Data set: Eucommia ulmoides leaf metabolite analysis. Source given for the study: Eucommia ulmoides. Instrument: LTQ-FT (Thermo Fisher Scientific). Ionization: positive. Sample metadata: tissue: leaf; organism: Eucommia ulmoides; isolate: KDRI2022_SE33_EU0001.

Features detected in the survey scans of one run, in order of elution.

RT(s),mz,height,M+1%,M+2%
2096,539.536,1.5e4,-,-
2096,534.605,1.4e4,-,-
2096,554.061,1.4e4,-,-
2096,278.540,1.3e4,-,-
2097,487.187,6.4e4,-,-
2097,380.032,5.7e4,-,-
2097,309.998,5.2e4,-,-
2097,1091.164,3.6e4,71,-
2097,379.039,3.0e4,-,-
2097,1107.158,2.8e4,-,-
2097,1088.185,2.3e4,137,-
2097,667.297,2.1e4,-,-
2097,1086.207,2.0e4,-,-
2097,268.054,1.9e4,-,-
2097,278.545,1.9e4,-,-
2099,267.558,6.7e4,34,-
2099,461.238,6.3e4,28,-
2099,478.265,3.6e4,-,-
2099,267.560,2.8e4,-,-
2099,287.049,1.7e4,-,-
2099,461.233,1.3e4,-,-
2100,483.220,3.2e4,-,-
2100,359.752,1.6e4,-,-
2102,309.999,4.6e4,-,-
2103,236.184,2.0e4,-,-
2104,545.185,6.6e4,-,-
2106,1030.465,7.1e4,42,-
2106,995.354,3.4e4,-,-
2106,955.361,3.3e4,83,-
2106,1012.455,3.1e4,-,-
2106,272.591,2.2e4,-,-
2106,567.174,1.9e4,-,-
2106,955.341,1.4e4,-,-
2107,769.269,3.7e4,46,-
2107,990.399,2.6e4,53,-
2107,721.225,2.0e4,-,-
2107,851.310,1.7e4,-,-
2109,764.314,3.1e4,-,-
2109,271.188,2.3e4,-,-
2113,453.118,6.3e4,-,-
